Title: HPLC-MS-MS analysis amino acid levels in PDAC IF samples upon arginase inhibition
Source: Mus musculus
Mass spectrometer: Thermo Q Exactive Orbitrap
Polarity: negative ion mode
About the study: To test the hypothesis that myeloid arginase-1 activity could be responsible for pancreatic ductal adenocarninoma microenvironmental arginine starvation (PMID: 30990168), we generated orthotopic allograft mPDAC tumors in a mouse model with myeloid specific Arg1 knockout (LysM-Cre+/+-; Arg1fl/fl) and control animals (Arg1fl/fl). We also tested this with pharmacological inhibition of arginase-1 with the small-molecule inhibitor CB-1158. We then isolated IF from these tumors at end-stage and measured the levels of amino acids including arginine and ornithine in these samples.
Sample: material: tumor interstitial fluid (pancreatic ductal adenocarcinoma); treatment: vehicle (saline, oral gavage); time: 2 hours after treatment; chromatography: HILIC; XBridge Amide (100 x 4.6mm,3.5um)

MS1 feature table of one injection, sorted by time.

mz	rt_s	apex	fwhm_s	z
153.8687	8	2.1e5	15	-
155.8658	8	1.2e5	17	-
105.0192	11	5.7e4	9	-
73.0296	14	4.6e5	14	-
114.9207	19	2.3e4	15	-
134.8894	22	1.7e4	107	-
169.8342	25	3.4e5	121	-
167.8369	25	2.9e5	120	-
171.8317	25	1.6e5	116	-
158.8710	25	7.9e4	52	-
160.8685	25	6.3e4	61	-
173.8289	25	4.1e4	107	-
99.9256	26	1.6e4	60	-
119.0729	28	1.7e4	6	-
195.9059	30	4.3e4	175	-
61.0202	31	4.0e4	9	-
105.0192	34	6.3e4	23	-
234.0983	34	1.6e4	28	-
194.9059	36	2.5e5	176	-
156.9977	36	7.1e4	35	-
119.0310	37	2.7e4	31	-
162.8663	37	2.5e4	72	-
141.0112	39	6.4e4	11	-
272.8831	39	4.9e4	118	-
134.8907	39	1.6e4	40	-
399.0074	39	1.6e4	14	-
236.9529	40	1.1e5	175	-
330.9561	40	2.5e4	156	-
114.9208	40	2.0e4	15	-
61.0203	42	3.7e4	9	-
83.0254	43	3.8e5	17	-
89.0026	45	1.9e4	25	-
140.9730	45	1.7e4	25	-
156.9976	46	7.3e4	6	-
105.0193	46	7.0e4	12	-
268.9013	46	3.6e4	170	-
61.9883	49	8.3e5	15	-
83.0254	49	3.9e5	8	-
73.0296	51	4.7e5	12	-
130.0925	51	2.0e4	64	-
105.0192	54	5.8e4	8	-
156.9846	54	4.8e4	44	-
114.9207	55	2.5e4	18	-
270.8983	55	1.6e4	53	-
169.8777	57	6.5e4	40	-
139.8972	57	1.9e4	81	-
217.0117	57	1.9e4	11	-
141.0115	59	7.4e4	48	-
119.0308	59	2.8e4	28	-
117.9759	59	1.6e4	44	-
83.0254	60	4.1e5	21	1
105.0193	60	6.6e4	34	-
61.0202	72	4.5e4	15	-
114.9207	72	1.9e4	18	-
73.0296	74	4.6e5	23	-
178.8432	74	1.6e4	52	-
156.9855	75	4.1e4	28	-
141.0117	78	6.9e4	41	-
156.9977	82	7.3e4	35	-
73.0296	83	4.7e5	9	-
286.9120	83	2.2e5	172	-
287.9115	83	3.8e4	166	-
293.0286	85	2.0e4	115	-
114.9203	85	2.0e4	23	-
174.0038	85	1.7e4	179	-
61.9883	86	8.5e5	18	-
364.8898	91	2.8e4	169	-
83.0254	92	3.9e5	18	-
61.0202	92	4.5e4	12	-
61.9883	94	8.0e5	15	-
73.0296	94	4.8e5	12	-
328.9592	94	4.6e4	159	-
114.9208	97	1.9e4	31	-
147.0299	97	1.6e4	131	-
156.9976	103	6.9e4	20	-
83.0254	108	4.0e5	9	-
156.9976	108	7.3e4	14	-
212.9284	108	3.0e4	172	-
237.9524	108	1.7e4	178	-
119.0395	109	2.7e4	141	-
162.9827	109	1.6e4	17	-
105.0193	111	6.4e4	51	-
89.0375	111	3.6e4	117	-
140.9716	112	2.5e4	71	-
127.9966	112	1.6e4	41	-
61.9883	114	8.1e5	26	-
156.9845	114	4.6e4	84	-
119.0306	114	2.7e4	48	-
268.7789	114	1.7e4	156	-
140.9976	115	1.9e4	41	-
141.0363	115	1.7e4	63	-
114.9205	117	2.0e4	26	-
232.9248	118	7.5e4	172	-
83.0254	120	4.0e5	12	-
141.0117	120	6.2e4	60	-
156.9978	123	7.2e4	11	-
250.9816	124	2.2e5	170	-
130.0925	124	1.8e4	100	-
289.9085	124	1.6e4	166	-
288.9090	126	9.4e4	170	-
366.8868	126	1.8e4	164	-
156.9976	128	6.8e4	8	-
61.9883	132	7.4e5	11	-
73.0296	134	4.6e5	11	-
65.0163	134	2.3e4	18	-
156.9976	135	6.8e4	6	-
156.9843	135	4.2e4	34	-
150.8897	135	2.0e4	145	-
141.0215	137	6.1e4	75	-
141.0118	138	6.3e4	46	-
140.9729	138	2.1e4	28	-
248.9733	140	1.2e5	112	-
169.8777	140	7.2e4	84	-
114.9208	140	2.1e4	18	-
139.8971	140	1.8e4	14	-
156.9976	141	6.5e4	6	-
65.0162	141	2.4e4	34	-
178.8430	141	1.7e4	31	-
73.0296	143	4.8e5	19	-
61.0202	143	4.1e4	15	-
319.0081	144	3.0e4	115	-
119.0311	144	2.5e4	57	-
242.7903	144	1.6e4	85	-
156.9973	146	6.2e4	14	-
99.0087	148	2.5e4	178	-
140.9981	148	1.6e4	57	-
105.0192	149	6.2e4	15	-
61.0202	149	3.7e4	12	-
134.9000	152	1.6e4	25	-
178.8435	154	1.6e4	37	-
83.0254	155	3.6e5	11	-
399.0073	155	1.6e4	123	-
391.9779	160	3.3e4	91	-
271.0410	160	1.6e4	37	-
73.0296	164	4.8e5	11	-
83.0254	164	4.0e5	12	-
141.0117	164	7.2e4	45	-
156.9845	164	4.0e4	60	-
305.0821	164	3.8e4	11	-
150.8897	164	2.1e4	40	-
168.8578	164	1.7e4	127	-
169.8777	166	7.4e4	52	-
127.9966	166	1.8e4	17	-
119.0308	168	2.4e4	32	-
134.8893	168	1.8e4	43	-
114.9208	168	1.7e4	15	-
85.0047	169	8.6e4	179	-
89.0026	169	1.7e4	14	-
65.0163	171	2.6e4	46	-
83.0254	172	4.1e5	18	-
89.0275	172	4.2e4	25	-
119.0310	172	2.5e4	31	-
213.0559	175	4.2e4	11	-
141.0263	175	2.0e4	135	-
89.0221	177	4.6e4	61	-
61.0202	177	4.0e4	20	-
88.9939	180	1.7e4	29	-
125.9002	181	6.4e4	26	-
141.0120	183	6.8e4	37	-
243.0276	183	5.1e4	86	-
279.0044	183	3.2e4	22	-
141.0625	183	2.8e4	28	-
241.0305	184	1.8e5	25	-
156.9978	184	7.3e4	47	-
277.0072	184	3.3e4	94	-
118.9270	184	2.7e4	24	-
89.0288	184	2.7e4	12	-
384.1810	184	2.4e4	8	-
190.9705	184	2.2e4	26	-
114.9208	184	1.8e4	15	-
367.1920	186	2.7e5	14	1
498.9305	186	7.8e4	11	-
135.9452	186	2.9e4	100	-
353.1757	186	2.0e4	8	-
144.9648	187	1.2e5	11	-
283.1097	187	2.1e4	8	-
186.0773	187	2.0e4	35	-
134.8907	187	1.9e4	18	-
489.2778	189	7.1e5	12	1
383.2233	189	1.2e5	12	1
159.9393	189	1.1e5	30	-
143.0350	189	2.9e4	161	-
105.9604	191	5.5e5	5	-
459.2942	191	2.3e5	11	1
160.9355	191	1.3e5	23	-
461.2101	191	5.2e4	11	-
232.1708	191	4.9e4	20	-
279.1241	191	4.7e4	12	-
341.1800	191	4.7e4	9	-
437.3102	191	4.7e4	12	-
451.3254	191	4.4e4	6	-
465.3397	191	4.2e4	9	-
89.0276	191	3.3e4	12	-
337.3114	191	3.0e4	12	-
339.3274	191	3.0e4	12	-
473.3092	191	2.7e4	8	-
447.2943	191	2.6e4	8	-
369.1713	191	2.3e4	6	-
479.3568	191	2.3e4	9	-
361.2026	192	1.8e5	11	1
141.0120	192	6.5e4	23	-
215.0150	192	6.1e4	14	-
493.3359	192	5.9e4	6	-
114.9342	192	5.8e4	33	-
435.2941	192	3.8e4	9	-
220.1469	192	3.7e4	8	-
119.0309	192	2.6e4	26	-
314.0780	194	7.4e5	12	-
240.0587	194	7.3e5	12	1
265.0751	194	7.0e5	19	1
241.0567	194	5.6e5	12	-
315.0752	194	4.7e5	12	1
166.0406	194	4.6e5	12	-
473.2832	194	4.3e5	16	1
351.2215	194	3.8e5	10	1
225.0622	194	3.4e5	13	-
367.2319	194	3.3e5	10	1
149.0097	194	3.2e5	10	-
91.0222	194	3.0e5	9	-
381.2473	194	2.8e5	10	1
265.1084	194	2.6e5	14	1
347.1870	194	1.9e5	11	-
224.0277	194	1.6e5	10	-
395.2630	194	1.5e5	9	-
316.0178	194	1.5e5	15	-
365.2371	194	1.4e5	9	-
473.4005	194	1.2e5	7	-
479.3204	194	1.2e5	8	1
167.0715	194	1.2e5	12	-
409.2786	194	1.1e5	11	1
225.0253	194	1.1e5	13	-
423.2940	194	8.0e4	11	-
267.0907	194	7.9e4	17	-
301.0519	194	7.2e4	18	-
107.9562	194	6.7e4	10	-
299.0063	194	6.7e4	18	-
387.0977	194	6.1e4	9	-
407.2630	194	5.9e4	10	-
463.2894	194	5.5e4	6	-
156.9448	194	4.9e4	18	-
309.1898	194	4.4e4	7	-
433.2784	194	4.3e4	6	-
449.3100	194	4.2e4	8	-
236.9713	194	4.0e4	13	-
349.2418	194	3.9e4	6	-
150.0093	194	3.6e4	8	-
217.0117	194	3.5e4	69	-
134.9000	194	3.3e4	15	-
227.0591	194	3.3e4	8	-
462.9632	194	3.3e4	8	-
419.2629	194	2.8e4	9	-
318.0137	194	2.7e4	6	-
327.1641	194	2.7e4	6	-
202.9876	194	2.4e4	26	-
477.3047	194	2.3e4	6	-
185.1185	194	2.1e4	11	-
381.2318	195	5.0e5	19	-
297.0473	195	2.2e5	10	-
489.3954	195	1.6e5	9	1
409.2634	195	7.5e4	7	-
261.1861	195	7.1e4	13	-
487.3800	195	4.3e4	7	-
120.0167	195	4.3e4	14	-
323.1901	197	3.6e5	20	1
132.9003	197	2.3e5	33	-
153.8687	197	1.7e5	15	-
403.3584	197	5.5e4	6	-
300.0403	197	5.1e4	7	-
98.9490	198	6.6e5	10	-
135.8949	198	5.4e5	35	1
257.8193	198	2.6e5	6	-
148.9526	198	2.6e5	9	-
255.8223	198	2.2e5	7	-
100.9460	198	1.9e5	9	-
265.1362	198	1.9e5	6	-
300.0685	198	1.4e5	9	-
155.8658	198	1.3e5	15	-
164.8399	198	8.6e4	9	-
259.8163	198	8.1e4	7	-
265.1669	198	7.2e4	6	-
266.8885	198	6.2e4	9	-
291.0912	198	6.1e4	7	-
187.0057	198	6.1e4	6	-
336.0635	198	5.4e4	6	-
264.8910	198	3.9e4	7	-
197.8081	199	3.5e5	27	-
195.8110	199	2.4e5	10	-
199.8052	199	1.6e5	7	-
363.1251	199	8.2e4	7	-
439.2729	199	7.0e4	9	-
443.2469	201	2.5e5	7	-
423.1627	201	1.2e5	6	-
297.2438	201	6.3e4	21	-
232.1788	202	1.6e5	16	-
280.1669	204	3.8e5	19	-
425.2593	204	3.1e5	13	-
163.8404	204	2.3e5	18	-
431.3383	205	8.5e5	14	-
449.3415	205	8.2e5	13	-
457.2268	205	5.6e5	14	-
426.9695	205	5.1e5	13	-
339.9784	205	4.2e5	13	-
315.1372	205	3.3e5	14	-
249.1499	205	3.2e5	9	-
403.1947	205	3.0e5	15	-
377.0713	205	2.7e5	11	-
420.2976	205	2.6e5	10	-
389.1772	205	2.5e5	17	-
104.4577	205	2.5e5	14	-
88.6818	205	1.9e5	7	-
203.0021	207	6.9e5	12	-
104.5832	207	6.1e5	15	-
447.3342	207	6.0e5	14	-
323.1688	207	5.7e5	11	-
441.2522	207	4.7e5	12	-
333.2477	207	4.7e5	11	-
183.0108	207	3.9e5	11	-
428.3387	207	3.5e5	10	-
233.1545	207	3.4e5	19	-
76.3057	207	3.2e5	11	-
349.2054	207	2.9e5	11	-
96.9588	207	2.5e5	4	-
393.0682	207	2.4e5	18	-
81.9517	207	2.2e5	8	-
393.2572	208	8.1e5	18	-
72.8016	208	6.5e5	11	-
359.2961	208	6.4e5	11	-
365.3441	208	5.8e5	8	-
367.3596	208	5.4e5	11	-
335.0599	208	4.7e5	20	-
277.1324	208	4.4e5	12	-
413.2924	208	4.2e5	14	-
283.1376	208	4.1e5	15	-
157.1234	208	4.0e5	21	-
117.9287	208	3.4e5	18	-
393.2446	208	3.3e5	10	-
337.1845	208	3.1e5	14	-
353.2175	208	2.8e5	8	-
106.9796	208	2.7e5	11	-
335.1902	208	2.7e5	12	-
86.4511	208	2.6e5	11	-
261.1347	209	8.1e5	11	-
309.1534	209	7.2e5	10	-
418.2170	209	6.1e5	17	-
339.3272	209	5.2e5	14	-
418.6429	209	5.1e5	11	-
307.1587	209	5.0e5	10	-
461.3485	209	5.0e5	11	-
391.2634	209	4.7e5	17	-
363.3274	209	4.7e5	12	-
81.9524	209	4.2e5	8	-
204.9811	209	4.1e5	11	-
317.2162	209	4.1e5	11	-
295.1372	209	3.9e5	7	-
98.3213	209	2.7e5	21	-
355.2652	209	2.5e5	10	-
209.0854	209	2.3e5	10	-
168.9895	209	2.1e5	19	-
303.2004	211	8.5e5	14	1
291.1639	211	6.8e5	17	-
291.3363	211	4.5e5	14	-
412.2196	211	4.4e5	15	-
333.0075	211	4.2e5	14	-
84.1460	211	3.9e5	11	-
97.3246	211	2.8e5	15	-
80.9642	211	2.8e5	8	-
359.1867	211	2.7e5	18	-
389.0012	211	2.7e5	10	-
333.2102	211	1.9e5	14	-
417.0836	212	8.5e5	7	-
69.2976	212	8.4e5	11	-
375.2752	212	8.3e5	15	-
263.1685	212	7.7e5	10	-
211.1341	212	7.2e5	16	-
305.1799	212	4.9e5	21	-
437.3044	212	4.6e5	14	-
413.1978	212	4.6e5	10	-
351.1178	212	4.1e5	16	-
421.3350	212	4.0e5	21	-
335.1435	212	3.8e5	14	-
165.8374	212	2.7e5	13	-
379.2625	212	2.7e5	14	-
109.0293	212	2.4e5	12	-
195.8111	212	2.1e5	12	-
277.0147	213	6.2e5	10	-
60.0155	213	5.3e5	18	-
375.1621	213	3.3e5	19	-
416.4235	213	3.1e5	10	-
365.2670	213	3.0e5	17	-
240.0592	213	2.9e5	10	-
357.2811	213	2.7e5	11	-
277.6691	213	2.6e5	11	-
414.2848	213	2.6e5	12	-
297.2803	213	2.2e5	7	-
276.6978	213	2.0e5	8	-
349.1593	213	1.8e5	10	-
75.8101	213	1.6e5	10	-
361.2605	215	6.3e5	11	-
217.0527	215	6.0e5	14	-
403.2715	215	5.9e5	11	-
